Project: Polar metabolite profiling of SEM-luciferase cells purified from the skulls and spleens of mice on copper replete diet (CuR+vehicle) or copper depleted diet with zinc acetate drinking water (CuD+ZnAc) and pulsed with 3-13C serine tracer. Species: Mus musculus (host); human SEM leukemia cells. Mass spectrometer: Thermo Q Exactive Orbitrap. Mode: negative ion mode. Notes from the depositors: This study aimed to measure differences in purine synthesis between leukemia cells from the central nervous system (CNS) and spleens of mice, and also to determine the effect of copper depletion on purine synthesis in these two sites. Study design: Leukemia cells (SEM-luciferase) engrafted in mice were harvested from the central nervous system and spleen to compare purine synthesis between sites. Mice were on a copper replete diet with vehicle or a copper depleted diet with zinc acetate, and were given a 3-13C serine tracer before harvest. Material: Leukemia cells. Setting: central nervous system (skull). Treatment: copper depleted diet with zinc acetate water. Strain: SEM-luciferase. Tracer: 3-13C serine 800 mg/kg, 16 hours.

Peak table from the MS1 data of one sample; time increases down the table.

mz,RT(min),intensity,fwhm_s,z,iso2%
275.945,9.73,4.2e5,22,-,-
143.108,9.73,3.2e5,134,-,-
406.033,9.75,4.5e6,10,-,-
476.986,9.75,3.3e6,8,-,-
422.028,9.75,3.1e6,10,-,-
857.007,9.75,2.5e6,7,-,-
424.043,9.75,1.7e6,8,-,-
498.968,9.75,8.1e5,9,-,-
519.033,9.75,6.8e5,14,-,-
421.056,9.75,6.7e5,8,-,-
639.989,9.75,4.7e5,7,-,-
737.966,9.75,4.6e5,7,-,-
562.077,9.75,4.3e5,8,-,-
521.060,9.75,4.0e5,22,-,-
377.923,9.75,3.0e5,10,-,-
998.024,9.75,2.8e5,6,-,-
259.971,9.77,4.0e6,20,-,-
304.993,9.77,1.7e6,11,-,-
954.985,9.77,1.6e6,7,-,-
489.995,9.77,6.6e5,17,-,-
602.989,9.77,5.9e5,14,-,-
684.017,9.77,5.7e5,7,-,-
245.007,9.77,5.4e5,16,-,-
175.019,9.77,4.8e5,33,-,-
835.945,9.77,4.4e5,9,-,-
169.015,9.77,3.5e5,26,-,-
574.965,9.79,4.2e6,10,-,-
288.998,9.79,3.4e6,15,-,-
813.964,9.79,3.0e6,9,1,-
357.949,9.79,2.5e6,17,-,-
911.940,9.79,1.8e6,8,-,-
307.008,9.79,1.4e6,15,-,-
201.052,9.79,6.9e5,11,-,-
96.995,9.79,5.5e5,15,-,-
80.965,9.81,2.4e6,23,-,-
273.002,9.81,1.3e6,18,-,-
178.941,9.81,1.0e6,13,-,-
694.925,9.81,8.1e5,10,-,-
524.000,9.81,7.3e5,18,-,-
542.995,9.81,5.7e5,8,-,-
276.085,9.81,4.8e5,8,-,-
792.902,9.81,4.1e5,10,-,-
426.956,9.81,3.9e5,21,-,-
170.009,9.81,3.3e5,11,-,-
149.046,9.81,3.3e5,7,-,-
144.067,9.81,1.9e5,22,-,-
770.922,9.82,2.1e6,10,-,-
132.947,9.82,1.7e6,16,-,-
229.013,9.82,1.7e6,17,-,-
134.944,9.82,7.1e5,20,-,-
194.941,9.82,4.2e5,11,-,-
219.063,9.82,4.1e5,20,-,-
78.957,9.82,3.0e5,9,-,-
263.042,9.82,2.1e5,8,-,-
531.921,9.84,3.8e6,10,-,-
196.951,9.84,1.4e6,14,-,-
455.926,9.84,1.2e6,15,-,-
330.881,9.84,3.8e5,14,-,-
236.903,9.84,3.7e5,16,-,-
512.824,9.84,3.7e5,10,-,-
370.980,9.84,3.3e5,15,-,-
854.977,9.84,2.6e5,7,-,-
296.896,9.84,2.5e5,8,-,-
200.021,9.84,2.4e5,7,-,-
277.944,9.86,3.2e6,17,-,-
390.902,9.86,2.4e6,10,-,-
98.974,9.86,2.0e6,17,-,-
198.918,9.86,1.5e6,21,-,-
629.900,9.86,1.1e6,10,-,-
463.065,9.86,8.6e5,16,-,-
378.014,9.86,5.6e5,14,-,-
414.847,9.86,5.3e5,8,-,-
868.897,9.86,4.8e5,9,-,-
294.929,9.86,4.8e5,10,-,-
326.990,9.86,4.4e5,11,-,-
176.928,9.86,4.4e5,7,-,-
176.944,9.86,4.3e5,10,-,-
172.026,9.86,4.2e5,23,-,-
756.999,9.86,3.9e5,6,-,-
268.984,9.86,3.7e5,8,-,-
324.050,9.86,3.6e5,15,-,-
296.984,9.86,3.4e5,9,-,-
586.994,9.86,3.3e5,15,-,-
428.858,9.86,3.3e5,10,-,-
615.978,9.86,3.1e5,7,-,-
510.860,9.86,3.1e5,10,-,-
749.861,9.86,2.8e5,8,-,-
321.002,9.86,2.7e5,9,-,-
333.019,9.86,2.5e5,21,-,-
314.906,9.88,4.0e6,16,-,-
492.944,9.88,3.8e6,18,1,12
412.884,9.88,2.0e6,14,-,-
280.037,9.88,1.5e6,23,-,-
96.967,9.88,1.4e6,9,-,-
103.004,9.88,1.4e6,15,-,-
270.987,9.88,1.3e6,28,-,-
261.110,9.88,9.2e5,10,-,-
475.991,9.88,7.7e5,16,-,-
116.983,9.88,5.4e5,20,-,-
253.051,9.88,4.4e5,10,-,-
